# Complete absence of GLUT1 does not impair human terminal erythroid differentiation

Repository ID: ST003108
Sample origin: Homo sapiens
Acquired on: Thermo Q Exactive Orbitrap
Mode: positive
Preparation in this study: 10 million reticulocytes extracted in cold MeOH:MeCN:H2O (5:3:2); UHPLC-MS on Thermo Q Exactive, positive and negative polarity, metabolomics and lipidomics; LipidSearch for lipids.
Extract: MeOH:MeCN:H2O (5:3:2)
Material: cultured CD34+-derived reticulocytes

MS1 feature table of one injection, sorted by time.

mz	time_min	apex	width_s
68.050	3.74	2.8e4	5
125.082	3.74	2.7e4	3
86.097	3.74	2.6e4	4
71.061	3.74	2.6e4	5
135.079	3.74	2.5e4	4
295.166	3.74	2.5e4	2
267.185	3.74	2.5e4	1
149.082	3.74	2.4e4	2
121.064	3.74	2.4e4	3
152.082	3.74	2.2e4	5
194.154	3.74	2.2e4	49
274.274	3.74	2.2e4	1
84.064	3.74	2.1e4	3
155.129	3.74	2.0e4	2
106.951	3.74	2.0e4	3
148.097	3.74	1.9e4	3
226.216	3.74	1.9e4	3
107.061	3.74	1.9e4	4
151.098	3.74	1.8e4	4
150.103	3.74	1.7e4	5
177.113	3.74	1.7e4	2
174.938	3.74	1.6e4	2
129.102	3.74	1.6e4	2
175.098	3.74	1.6e4	5
132.102	3.74	1.6e4	2
160.074	3.74	1.5e4	3
197.103	3.74	1.3e4	3
167.129	3.74	1.3e4	4
125.107	3.74	1.3e4	3
415.174	3.74	1.2e4	2
152.118	3.74	1.2e4	5
202.109	3.74	1.1e4	5
272.150	3.74	1.1e4	2
114.128	3.74	9.8e3	2
824.542	3.74	8.3e3	5
812.669	3.74	8.1e3	22
117.139	3.75	2.3e5	2
140.068	3.75	1.9e5	2
115.574	3.75	1.7e5	7
72.082	3.75	5.3e4	2
697.524	3.75	4.9e4	2
156.042	3.75	4.4e4	2
249.915	3.75	4.1e4	1
224.128	3.75	3.4e4	2
798.538	3.75	2.5e4	2
784.582	3.75	2.4e5	4
119.090	3.75	2.5e4	2
786.598	3.76	1.0e5	5
173.067	3.76	2.4e5	2
169.046	3.76	1.8e5	2
734.568	3.76	1.3e5	3
83.038	3.76	8.4e4	3
380.209	3.76	8.2e4	2
114.559	3.76	7.2e4	3
332.917	3.77	2.7e5	2
74.033	3.77	2.6e5	5
202.996	3.77	2.6e5	3
334.911	3.77	2.4e5	2
228.007	3.77	2.4e5	2
162.994	3.77	2.3e5	2
133.530	3.77	2.1e5	2
675.542	3.77	2.1e5	5
103.051	3.77	1.9e5	3
324.883	3.77	1.8e5	2
400.763	3.77	1.7e5	2
322.887	3.77	1.7e5	2
144.957	3.77	1.6e5	5
419.747	3.77	1.6e5	2
161.969	3.77	1.5e5	5
102.955	3.77	1.5e5	3
182.022	3.77	1.5e5	4
74.034	3.77	1.5e5	3
83.537	3.77	1.4e5	3
99.970	3.77	1.4e5	4
133.033	3.77	1.4e5	4
166.999	3.77	1.3e5	5
130.960	3.77	1.3e5	3
785.587	3.77	1.3e5	4
128.958	3.77	1.3e5	2
190.978	3.77	1.2e5	4
92.004	3.77	1.2e5	4
337.167	3.77	1.2e5	3
714.474	3.77	1.2e5	2
813.683	3.77	1.2e5	5
134.530	3.77	1.1e5	2
283.856	3.77	1.1e5	3
762.591	3.77	1.1e5	4
114.519	3.77	1.0e5	3
281.861	3.77	1.0e5	2
114.980	3.77	1.0e5	3
435.306	3.77	9.8e4	4
779.882	3.77	9.6e4	5
171.984	3.77	9.3e4	4
273.916	3.77	9.2e4	2
128.019	3.77	8.9e4	2
142.980	3.77	8.8e4	4
295.881	3.77	8.7e4	2
127.975	3.77	8.7e4	4
387.745	3.77	8.5e4	3
97.954	3.77	7.8e4	2
302.897	3.77	7.7e4	2
408.756	3.77	7.5e4	2
163.965	3.77	7.3e4	2
80.996	3.77	7.0e4	2
506.360	3.77	6.6e4	2
339.182	3.77	5.9e4	1
267.268	3.77	5.6e4	3
211.010	3.77	2.6e5	3
208.015	3.77	2.6e5	2
779.701	3.77	2.6e5	2
217.979	3.77	2.6e5	4
386.748	3.77	2.3e5	2
118.028	3.77	2.2e5	4
184.073	3.77	1.9e5	5
714.725	3.77	1.9e5	2
703.573	3.77	1.8e5	5
164.067	3.77	1.6e5	4
198.017	3.77	1.2e5	4
139.018	3.77	1.1e5	3
204.020	3.77	1.1e5	3
857.668	3.77	1.1e5	3
180.006	3.77	1.1e5	4
204.991	3.77	9.2e4	2
132.032	3.77	9.0e4	2
326.879	3.77	8.7e4	3
184.018	3.77	8.6e4	1
187.981	3.77	8.4e4	5
213.010	3.77	6.2e4	2
82.023	3.78	2.6e5	5
116.962	3.78	2.2e5	16
101.012	3.78	2.0e5	3
779.609	3.78	1.9e5	2
102.509	3.78	1.5e5	3
101.011	3.78	1.4e5	5
114.957	3.78	1.2e5	7
184.002	3.78	1.2e5	7
104.031	3.78	1.1e5	4
175.960	3.78	1.0e5	6
71.991	3.78	9.9e4	4
811.602	3.78	9.2e4	3
93.006	3.78	9.0e4	4
354.932	3.78	8.1e4	6
144.989	3.78	8.1e4	5
100.012	3.79	2.7e5	5
84.960	3.79	2.4e5	7
135.927	3.79	2.1e5	5
147.952	3.79	1.9e5	4
298.144	3.79	1.7e5	3
329.270	3.79	1.4e5	4
267.647	3.79	1.3e5	2
175.954	3.79	1.1e5	8
343.285	3.79	1.1e5	5
97.933	3.79	9.1e4	15
83.518	3.79	8.0e4	7
192.967	3.79	5.7e4	3
317.659	3.79	2.3e5	3
779.426	3.79	1.8e5	7
219.976	3.79	8.3e4	4
518.321	3.79	7.9e4	2
116.524	3.80	2.8e5	5
141.951	3.80	2.0e5	5
151.980	3.80	1.7e5	4
82.014	3.80	1.4e5	5
147.993	3.80	1.1e5	10
166.954	3.80	1.1e5	6
131.022	3.80	9.6e4	2
181.978	3.80	8.5e4	6
135.925	3.80	2.6e5	7
137.923	3.80	1.6e5	5
178.006	3.80	1.5e5	5
419.756	3.80	1.4e5	3
275.633	3.80	1.1e5	2
164.991	3.80	1.1e5	8
164.987	3.80	5.8e4	4
190.967	3.81	2.7e5	9
224.988	3.81	1.2e5	6
281.856	3.81	8.4e4	7
165.113	3.81	7.8e4	3
255.939	3.81	7.4e4	5
150.988	3.81	2.3e5	7
406.747	3.81	2.2e5	5
385.748	3.81	2.0e5	2
119.957	3.81	2.0e5	19
418.747	3.81	1.7e5	3
779.517	3.81	1.6e5	4
271.916	3.81	1.4e5	4
399.764	3.81	1.3e5	5
289.641	3.81	1.3e5	2
322.882	3.81	1.3e5	3
380.256	3.81	1.2e5	6
312.854	3.81	1.2e5	5
108.523	3.81	1.1e5	4
191.014	3.81	1.0e5	4
162.983	3.81	8.4e4	2
411.740	3.81	8.0e4	3
332.911	3.81	7.4e4	2
346.108	3.81	7.3e4	2
271.894	3.81	7.2e4	2
203.022	3.82	1.6e5	5
74.938	3.82	9.0e4	18
434.305	3.82	8.8e4	3
236.957	3.82	7.9e4	2
115.016	3.82	7.8e4	3
445.120	3.82	7.3e4	10
183.962	3.82	6.7e4	4
221.994	3.82	5.3e4	4
179.985	3.82	1.5e5	14
779.791	3.82	1.3e5	4
192.964	3.83	9.2e4	11
89.003	3.83	7.6e4	2
243.002	3.84	1.0e5	2
225.911	3.84	7.5e4	3
159.983	3.84	7.0e4	3
205.969	3.84	6.1e4	1
266.938	3.84	5.1e4	2
779.699	3.85	1.8e5	2
256.915	3.85	1.3e5	6
162.944	3.85	9.0e4	3
285.910	3.85	8.7e4	4
241.001	3.85	6.6e4	3
659.900	3.85	6.5e4	4
160.949	3.86	2.0e5	3
286.906	3.86	1.7e5	5
249.913	3.86	1.5e5	4
779.335	3.86	1.4e5	4
245.879	3.86	1.3e5	4
84.064	3.86	1.0e5	8
315.884	3.86	8.4e4	4
142.976	3.86	6.5e4	3
92.037	3.86	6.2e4	7
250.960	3.86	4.7e4	3
303.883	3.86	2.7e5	9
92.006	3.86	2.4e5	4
213.889	3.86	2.1e5	4
254.915	3.86	2.1e5	7
153.959	3.86	1.9e5	8
714.641	3.86	1.8e5	9
173.956	3.86	1.8e5	12
857.369	3.86	1.7e5	3
420.787	3.86	1.7e5	9
153.982	3.86	1.6e5	10
69.494	3.86	1.4e5	5
171.959	3.86	1.3e5	8
272.881	3.86	7.8e4	5
227.982	3.86	7.7e4	11
69.046	3.86	7.3e4	6
121.957	3.86	6.7e4	9
151.941	3.86	5.2e4	3
83.038	3.86	4.9e4	3
274.857	3.87	1.8e5	4
714.810	3.87	1.6e5	4
857.669	3.87	9.7e4	2
234.097	3.87	8.0e4	3
133.974	3.87	7.8e4	2
139.469	3.87	7.6e4	5
199.029	3.87	7.1e4	5
377.785	3.87	6.2e4	4
201.991	3.87	5.8e4	2
779.882	3.87	9.8e4	3
779.608	3.88	2.5e5	3
714.724	3.88	2.2e5	2
270.886	3.88	2.0e5	5
779.790	3.88	1.0e5	3
97.992	3.88	8.7e4	8
200.857	3.88	8.6e4	5
659.823	3.90	1.2e5	3
130.933	3.90	8.2e4	10
133.974	3.90	7.7e4	4
100.076	3.90	6.4e4	5
392.287	3.90	4.5e4	3
308.857	3.91	2.4e5	9
267.831	3.91	1.0e5	7
113.941	3.91	1.0e5	11
78.499	3.91	1.2e5	11
285.399	3.91	1.1e5	2
108.525	3.91	9.6e4	11
281.373	3.91	6.7e4	3
191.962	3.91	5.5e4	3
215.979	3.92	2.2e5	9
310.855	3.92	1.3e5	13
131.022	3.92	9.6e4	12
138.957	3.92	8.7e4	18
255.939	3.92	6.6e4	4
81.045	3.92	5.3e4	3
134.928	3.92	4.8e4	5
114.074	3.92	5.5e4	4
92.006	3.93	2.3e5	6
271.894	3.93	8.8e4	9
196.993	3.93	8.5e4	3
89.003	3.93	1.6e5	2
120.969	3.94	1.2e5	13
81.938	3.94	1.1e5	7
80.050	3.94	9.6e4	27
110.964	3.94	8.8e4	13
387.814	3.94	8.1e4	7
127.980	3.94	5.1e4	4
283.898	3.94	4.7e4	2
99.011	3.94	2.8e5	12
69.495	3.94	2.6e5	13
148.474	3.94	2.5e5	5
258.886	3.94	2.3e5	8
131.962	3.94	2.1e5	10
248.862	3.94	1.5e5	5
316.797	3.94	1.5e5	6
319.889	3.94	1.5e5	6
152.489	3.94	1.5e5	5
197.001	3.94	1.2e5	6
356.766	3.94	1.0e5	5
337.851	3.94	9.7e4	5
372.735	3.94	7.4e4	6
413.761	3.94	7.3e4	3
199.029	3.94	7.0e4	7
147.984	3.94	6.6e4	5
119.523	3.94	5.5e4	4
464.722	3.95	2.2e5	6
119.025	3.95	1.2e5	5
857.469	3.95	9.7e4	2
181.993	3.95	9.6e4	5
127.976	3.95	9.5e4	10
238.830	3.95	5.2e4	5
199.000	3.95	5.0e4	3
300.920	3.95	2.7e5	6
316.891	3.95	2.6e5	5
234.956	3.95	2.1e5	19
68.490	3.95	1.9e5	3
183.982	3.95	1.5e5	7
276.896	3.95	1.5e5	8
190.943	3.95	1.3e5	5
331.914	3.95	1.2e5	4
172.863	3.95	1.1e5	6
121.957	3.95	8.1e4	8
300.897	3.95	7.4e4	14
173.953	3.95	6.6e4	8
275.864	3.96	2.2e5	5
129.959	3.96	1.6e5	6
90.904	3.96	1.2e5	15
105.520	3.96	1.2e5	8
226.897	3.96	1.0e5	8
201.865	3.96	9.9e4	5
363.789	3.96	9.7e4	8
225.889	3.96	9.0e4	9
364.797	3.96	9.0e4	5
213.946	3.96	8.8e4	2
170.985	3.96	8.7e4	9
120.965	3.96	7.8e4	10
157.006	3.96	7.7e4	9
145.930	3.96	6.9e4	10
102.955	3.96	6.6e4	4
136.463	3.96	4.9e4	3
137.964	3.96	2.4e5	17
92.007	3.96	2.3e5	6
204.941	3.96	2.2e5	6
151.937	3.96	2.2e5	15
157.974	3.96	2.2e5	8
142.956	3.96	2.1e5	4
714.558	3.96	2.1e5	3
247.943	3.96	2.1e5	8
162.472	3.96	1.9e5	4
301.886	3.96	1.6e5	5
123.964	3.96	1.6e5	13
166.486	3.96	1.6e5	4
327.918	3.96	1.6e5	3
247.863	3.96	1.6e5	6
126.955	3.96	1.4e5	8
135.992	3.96	1.3e5	10
155.967	3.96	1.2e5	8
160.964	3.96	1.2e5	10
175.957	3.96	1.2e5	7
184.428	3.96	1.2e5	7
336.802	3.96	1.1e5	7
306.894	3.96	1.0e5	6
395.795	3.96	9.4e4	6
132.978	3.96	9.4e4	9
294.863	3.96	9.2e4	12
257.898	3.96	8.8e4	7
314.849	3.96	8.5e4	12
147.952	3.96	7.8e4	8
68.491	3.96	7.5e4	3
326.343	3.96	6.7e4	3
234.390	3.96	6.7e4	3
217.860	3.96	6.4e4	6
160.970	3.96	6.4e4	11
83.498	3.96	6.3e4	3
118.943	3.96	6.0e4	3
495.720	3.96	5.2e4	3
89.003	3.97	2.1e5	4
299.912	3.97	1.9e5	7
147.970	3.97	1.8e5	7
143.963	3.97	1.7e5	8
193.989	3.97	1.6e5	8
291.884	3.97	1.6e5	9
218.867	3.97	1.5e5	5
109.962	3.97	1.2e5	11
230.890	3.97	1.1e5	12
96.011	3.97	1.1e5	5
132.975	3.97	9.8e4	12
109.516	3.97	9.5e4	7
201.991	3.97	9.1e4	8
297.867	3.97	8.5e4	9
505.749	3.97	8.1e4	4
